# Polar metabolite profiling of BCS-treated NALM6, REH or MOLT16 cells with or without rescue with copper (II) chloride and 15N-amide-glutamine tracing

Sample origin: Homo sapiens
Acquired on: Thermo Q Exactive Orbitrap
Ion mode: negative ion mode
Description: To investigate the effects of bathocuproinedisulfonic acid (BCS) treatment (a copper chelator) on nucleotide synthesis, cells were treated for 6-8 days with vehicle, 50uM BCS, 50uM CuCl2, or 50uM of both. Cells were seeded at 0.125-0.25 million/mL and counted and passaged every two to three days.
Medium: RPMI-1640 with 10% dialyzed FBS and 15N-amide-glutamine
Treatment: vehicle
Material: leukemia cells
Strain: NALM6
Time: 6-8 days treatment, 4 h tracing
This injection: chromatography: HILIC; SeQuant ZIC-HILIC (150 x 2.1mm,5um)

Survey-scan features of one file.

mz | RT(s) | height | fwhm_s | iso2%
230.010 | 372 | 9.1e5 | 12 | -
260.969 | 372 | 7.3e5 | 8 | -
365.995 | 372 | 6.4e5 | 5 | -
189.980 | 372 | 5.5e5 | 10 | -
233.977 | 372 | 5.4e5 | 12 | -
139.031 | 372 | 5.3e5 | 12 | -
200.014 | 372 | 5.3e5 | 16 | -
353.974 | 372 | 5.2e5 | 12 | -
205.983 | 372 | 4.9e5 | 6 | -
422.997 | 373 | 4.4e5 | 3 | -
394.885 | 373 | 3.8e5 | 10 | -
394.751 | 373 | 2.2e6 | 5 | -
594.979 | 373 | 2.0e6 | 4 | -
776.960 | 373 | 1.4e6 | 9 | -
390.038 | 373 | 1.4e6 | 12 | -
760.964 | 373 | 1.1e6 | 9 | -
307.004 | 373 | 1.1e6 | 9 | -
395.995 | 373 | 8.3e5 | 20 | -
347.026 | 373 | 6.7e5 | 23 | -
593.982 | 373 | 5.6e5 | 9 | -
83.025 | 373 | 5.5e5 | 6 | -
258.024 | 373 | 5.5e5 | 7 | -
396.176 | 373 | 4.9e5 | 10 | -
242.177 | 373 | 4.6e5 | 7 | -
259.964 | 373 | 3.9e5 | 6 | -
259.966 | 373 | 3.9e5 | 7 | -
258.012 | 373 | 3.7e5 | 6 | -
230.996 | 373 | 3.2e5 | 10 | -
277.990 | 375 | 8.7e5 | 13 | -
108.005 | 375 | 8.3e5 | 10 | -
246.986 | 375 | 3.9e5 | 4 | -
258.029 | 375 | 3.8e5 | 7 | -
145.016 | 376 | 2.2e6 | 28 | -
85.030 | 376 | 2.0e6 | 26 | -
198.003 | 376 | 8.0e5 | 7 | -
228.008 | 376 | 4.6e5 | 9 | -
409.044 | 377 | 2.1e6 | 4 | -
625.950 | 377 | 6.9e5 | 13 | -
283.264 | 377 | 5.8e5 | 6 | -
382.982 | 377 | 5.1e5 | 7 | -
395.172 | 378 | 2.4e6 | 9 | -
306.967 | 378 | 1.2e6 | 12 | -
130.024 | 378 | 9.1e5 | 26 | -
71.014 | 378 | 9.0e5 | 19 | -
154.059 | 378 | 8.1e5 | 19 | -
307.004 | 378 | 8.0e5 | 13 | -
174.003 | 378 | 7.1e5 | 6 | -
262.983 | 378 | 6.9e5 | 3 | -
202.988 | 378 | 6.4e5 | 15 | -
270.043 | 378 | 5.3e5 | 30 | -
168.047 | 378 | 5.1e5 | 12 | -
338.958 | 378 | 5.0e5 | 10 | -
307.129 | 378 | 4.7e5 | 15 | -
198.987 | 378 | 4.2e5 | 19 | -
247.978 | 378 | 3.8e5 | 4 | -
117.021 | 378 | 3.5e5 | 10 | -
258.978 | 379 | 2.0e6 | 7 | -
152.986 | 379 | 5.7e5 | 15 | -
350.987 | 379 | 5.1e5 | 7 | -
277.010 | 379 | 4.5e5 | 7 | -
351.012 | 380 | 2.3e6 | 54 | -
394.916 | 380 | 7.0e5 | 16 | -
147.031 | 381 | 2.4e6 | 66 | -
257.870 | 381 | 1.8e6 | 16 | -
102.020 | 381 | 1.6e6 | 25 | -
184.024 | 381 | 7.0e5 | 10 | -
246.985 | 381 | 3.5e5 | 9 | -
260.094 | 381 | 2.3e5 | 10 | -
106.997 | 382 | 1.0e6 | 6 | -
258.999 | 382 | 5.4e5 | 6 | -
234.034 | 382 | 5.3e5 | 11 | -
273.006 | 382 | 5.0e5 | 7 | -
115.005 | 382 | 3.7e5 | 22 | -
143.109 | 382 | 3.7e5 | 6 | -
394.923 | 383 | 9.5e5 | 20 | -
306.842 | 383 | 4.2e5 | 13 | -
258.096 | 384 | 1.1e6 | 6 | -
395.182 | 384 | 1.1e6 | 6 | -
154.016 | 384 | 6.3e5 | 28 | -
257.960 | 384 | 5.1e5 | 4 | -
260.969 | 384 | 4.5e5 | 7 | -
175.983 | 384 | 4.3e5 | 7 | -
259.964 | 384 | 3.2e5 | 3 | -
138.944 | 384 | 3.2e5 | 12 | -
197.978 | 385 | 8.3e5 | 9 | -
109.042 | 385 | 4.0e5 | 6 | -
154.997 | 385 | 4.0e5 | 6 | -
206.991 | 385 | 3.5e5 | 7 | -
123.010 | 385 | 3.4e5 | 12 | -
233.156 | 385 | 2.4e5 | 6 | -
366.988 | 385 | 2.0e5 | 6 | -
174.003 | 387 | 5.4e5 | 7 | -
212.018 | 387 | 4.0e5 | 9 | -
395.172 | 388 | 1.5e6 | 9 | -
123.996 | 388 | 7.1e5 | 12 | -
394.765 | 388 | 7.0e5 | 5 | -
257.876 | 388 | 5.8e5 | 6 | -
395.023 | 388 | 3.2e5 | 6 | -
243.991 | 388 | 2.7e5 | 15 | -
112.014 | 388 | 2.6e5 | 6 | -
261.222 | 389 | 1.8e5 | 6 | -
258.096 | 389 | 6.5e5 | 4 | -
108.005 | 389 | 4.2e5 | 6 | -
378.970 | 391 | 3.6e5 | 15 | -
396.175 | 391 | 2.6e5 | 16 | -
126.988 | 391 | 6.7e5 | 21 | -
122.026 | 391 | 6.4e5 | 18 | -
87.997 | 391 | 5.0e5 | 7 | -
307.003 | 391 | 4.1e5 | 3 | -
152.037 | 391 | 2.9e5 | 7 | -
275.006 | 391 | 2.8e5 | 7 | -
91.030 | 391 | 2.3e5 | 6 | -
152.986 | 392 | 6.5e5 | 16 | -
372.958 | 392 | 2.5e5 | 10 | -
776.959 | 392 | 2.5e5 | 9 | -
289.030 | 392 | 1.5e5 | 6 | -
307.003 | 394 | 4.2e5 | 8 | -
156.014 | 394 | 4.0e5 | 12 | -
814.920 | 394 | 4.0e5 | 9 | -
258.004 | 394 | 3.8e5 | 10 | -
88.004 | 394 | 3.4e5 | 12 | -
192.024 | 394 | 2.4e5 | 9 | -
294.994 | 394 | 2.1e5 | 4 | -
87.045 | 394 | 1.9e5 | 6 | -
90.028 | 394 | 1.4e5 | 7 | -
286.920 | 395 | 2.0e5 | 13 | -
75.009 | 395 | 4.9e5 | 15 | -
396.934 | 395 | 2.2e5 | 4 | -
271.035 | 395 | 2.1e5 | 7 | -
144.003 | 395 | 2.0e5 | 6 | -
262.983 | 395 | 1.9e5 | 7 | -
153.994 | 397 | 1.0e6 | 9 | -
813.924 | 397 | 6.1e5 | 12 | -
87.996 | 397 | 4.4e5 | 6 | -
207.052 | 397 | 3.6e5 | 13 | -
80.965 | 397 | 3.2e5 | 7 | -
98.025 | 397 | 3.1e5 | 7 | -
137.037 | 397 | 2.1e5 | 7 | -
593.981 | 397 | 2.0e5 | 18 | -
213.983 | 398 | 3.8e5 | 7 | -
167.989 | 398 | 3.0e5 | 7 | -
115.078 | 398 | 2.9e5 | 10 | -
233.156 | 398 | 1.6e5 | 14 | -
261.974 | 399 | 1.9e5 | 15 | -
395.169 | 401 | 1.3e6 | 4 | -
394.755 | 401 | 1.2e6 | 13 | -
321.985 | 401 | 7.4e5 | 3 | -
106.997 | 401 | 5.9e5 | 9 | -
246.024 | 401 | 4.3e5 | 4 | -
588.990 | 401 | 2.6e5 | 3 | -
394.877 | 401 | 2.0e5 | 6 | -
395.174 | 403 | 2.0e6 | 8 | -
174.985 | 403 | 2.0e6 | 15 | -
258.091 | 403 | 1.9e6 | 3 | -
244.974 | 403 | 1.9e6 | 3 | -
229.959 | 403 | 1.7e6 | 3 | -
184.962 | 403 | 1.6e6 | 6 | -
109.042 | 403 | 1.6e6 | 6 | -
258.000 | 403 | 1.5e6 | 3 | -
416.948 | 403 | 1.5e6 | 28 | -
394.763 | 403 | 1.3e6 | 6 | -
228.979 | 403 | 1.3e6 | 3 | -
257.875 | 403 | 1.1e6 | 4 | -
256.974 | 403 | 1.1e6 | 3 | -
201.003 | 403 | 1.1e6 | 6 | -
390.037 | 403 | 1.0e6 | 3 | -
189.993 | 403 | 9.7e5 | 6 | -
277.976 | 403 | 9.6e5 | 3 | -
83.025 | 403 | 9.6e5 | 6 | -
259.971 | 403 | 9.6e5 | 5 | -
257.869 | 403 | 9.0e5 | 3 | -
428.934 | 403 | 8.8e5 | 3 | -
366.987 | 403 | 8.7e5 | 3 | -
230.010 | 403 | 8.6e5 | 4 | -
174.003 | 403 | 8.6e5 | 6 | -
152.986 | 403 | 8.2e5 | 19 | -
153.990 | 403 | 8.1e5 | 6 | -
197.978 | 403 | 8.1e5 | 6 | -
262.989 | 403 | 7.9e5 | 3 | -
273.006 | 403 | 7.7e5 | 4 | -
381.989 | 403 | 7.6e5 | 3 | -
278.984 | 403 | 7.5e5 | 4 | -
154.998 | 403 | 7.5e5 | 6 | -
293.176 | 403 | 7.4e5 | 3 | -
94.996 | 403 | 6.9e5 | 6 | -
277.996 | 403 | 6.8e5 | 6 | -
352.016 | 403 | 6.8e5 | 3 | -
321.001 | 403 | 6.7e5 | 3 | -
275.973 | 403 | 6.7e5 | 3 | -
427.940 | 403 | 6.7e5 | 3 | -
226.010 | 403 | 5.5e5 | 3 | -
395.941 | 403 | 5.2e5 | 15 | -
289.038 | 403 | 5.1e5 | 4 | -
123.988 | 403 | 5.1e5 | 4 | -
110.026 | 403 | 5.0e5 | 31 | -
395.038 | 403 | 4.8e5 | 4 | -
259.999 | 403 | 4.8e5 | 4 | -
230.995 | 403 | 4.3e5 | 6 | -
226.019 | 403 | 4.2e5 | 6 | -
151.995 | 403 | 4.2e5 | 6 | -
